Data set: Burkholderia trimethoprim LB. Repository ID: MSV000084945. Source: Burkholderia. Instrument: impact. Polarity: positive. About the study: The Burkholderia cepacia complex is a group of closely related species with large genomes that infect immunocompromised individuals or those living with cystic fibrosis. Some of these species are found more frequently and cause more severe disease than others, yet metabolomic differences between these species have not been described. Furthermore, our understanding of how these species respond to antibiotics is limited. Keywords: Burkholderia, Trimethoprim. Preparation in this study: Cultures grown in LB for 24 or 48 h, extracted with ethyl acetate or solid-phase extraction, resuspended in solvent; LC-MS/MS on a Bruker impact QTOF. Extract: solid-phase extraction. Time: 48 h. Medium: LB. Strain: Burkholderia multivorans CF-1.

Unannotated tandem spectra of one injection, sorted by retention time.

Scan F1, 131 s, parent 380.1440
Mass:
104.0260 137.0234 140.0034 155.0338 240.0421 276.0195 294.0295 312.0403 322.0246 365.0669 366.0499 380.1433
I:
8 4 5 4 4 10 19 100 12 21 5 8

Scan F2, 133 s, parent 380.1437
Mass:
104.0260 140.0022 155.0330 276.0184 294.0287 312.0398 322.0235 365.0663 366.0488 380.1425
I:
8 5 6 10 20 100 14 27 5 12

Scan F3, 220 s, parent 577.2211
Mass:
152.0709 210.0799 278.0348 296.0450 297.0489 298.0420 306.0299 308.0262 349.0728 350.0560 367.0818 368.0853 369.0789 575.2831
I:
4 7 5 90 11 42 11 6 5 8 100 14 46 5

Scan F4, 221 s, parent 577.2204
Mass:
210.0796 278.0336 296.0447 297.0480 298.0418 306.0289 308.0265 349.0705 350.0558 367.0816 368.0847 369.0791
I:
6 5 91 11 39 11 4 4 8 100 15 49

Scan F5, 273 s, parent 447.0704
Mass:
70.0648 86.0969 173.1078 213.1223 375.1158 447.0694
I:
4 3 7 3 5 100

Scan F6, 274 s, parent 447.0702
Mass:
70.0653 116.0699 173.1078 375.1159 411.0924 447.0688
I:
5 5 6 6 5 100

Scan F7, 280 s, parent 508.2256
Mass:
70.0652 116.0699 213.1236 264.1027 267.1109 268.1141 386.6641 392.1805
I:
9 5 29 38 100 5 5 6

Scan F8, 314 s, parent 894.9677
Mass:
466.2406 872.4492 872.9474 894.9623
I:
1 3 2 100

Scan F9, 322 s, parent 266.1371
Mass:
206.0846 207.0920 219.0923 247.0870 266.1365
I:
14 5 5 7 100

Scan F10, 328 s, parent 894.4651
Mass:
326.2072 466.2393 579.3284 872.4484 872.9519 873.4529 873.9575 885.4551 885.9522 886.4565 894.4614
I:
1 2 1 3 3 2 1 1 1 1 100

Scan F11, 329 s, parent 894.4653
Mass:
466.2406 579.3259 872.4482 872.9510 873.4536 873.9480 885.4562 885.9545 894.4624
I:
2 1 3 3 2 1 1 1 100

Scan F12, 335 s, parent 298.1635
Mass:
70.0653 116.0707 130.0651 158.0942 298.1620
I:
7 10 24 5 100

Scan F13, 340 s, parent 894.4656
Mass:
466.2419 467.2472 579.3271 678.3950 872.4502 872.9493 873.4529 873.9572 885.4581 885.9531 886.4609 894.4625
I:
2 1 1 1 3 3 2 1 1 1 1 100

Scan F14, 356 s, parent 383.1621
Mass:
70.0655 116.0711 120.0803 253.0978 383.1616
I:
6 12 4 5 100

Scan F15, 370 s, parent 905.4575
Mass:
861.4260 861.9288 862.4333 883.4416 883.9396 884.4431 884.9449 891.4158 894.4628 894.9674 895.4608 905.4524
I:
7 8 3 31 26 15 5 3 6 5 3 100

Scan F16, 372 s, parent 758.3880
Mass:
70.0652 217.1333 675.3141 676.3132 758.3870
I:
3 5 34 12 100

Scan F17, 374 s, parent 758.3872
Mass:
116.0712 217.1341 675.3096 676.3146 758.3824
I:
5 7 30 12 100

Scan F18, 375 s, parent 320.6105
Mass:
70.0653 84.0452 116.0707 154.0175 160.0512 172.0281 178.0614 188.0437 205.0744 273.1342
I:
100 40 49 46 69 48 60 44 32 84

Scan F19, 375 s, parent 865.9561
Mass:
217.1341 865.9507
I:
4 100

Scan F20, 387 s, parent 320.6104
Mass:
70.0651 84.0445 116.0709 154.0172 160.0515 167.0810 172.0281 178.0622 235.1182 273.1347
I:
100 55 31 48 39 34 34 48 26 60

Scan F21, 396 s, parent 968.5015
Mass:
945.9825 946.4821 968.4968
I:
2 1 100

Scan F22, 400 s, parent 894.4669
Mass:
872.4449 872.9466 894.4608
I:
3 2 100

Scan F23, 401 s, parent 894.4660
Mass:
872.4476 872.9481 894.4619
I:
4 4 100

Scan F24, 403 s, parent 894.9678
Mass:
872.4510 894.9635
I:
3 100

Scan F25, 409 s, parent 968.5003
Mass:
613.3080 945.9847 946.4835 946.9850 947.4859 958.9914 959.4893 959.9913 968.4974
I:
1 2 2 1 1 1 1 1 100

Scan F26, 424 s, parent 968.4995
Mass:
946.4848 968.4985
I:
2 100

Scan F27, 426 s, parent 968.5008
Mass:
945.9821 968.4971
I:
2 100

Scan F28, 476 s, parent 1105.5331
Mass:
1105.5294
I:
100

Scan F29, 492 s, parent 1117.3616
Mass:
570.1732 571.1763 572.1714 1117.3539
I:
100 26 15 5

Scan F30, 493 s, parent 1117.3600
Mass:
570.1729 571.1757 572.1714 1117.3553
I:
100 24 14 5
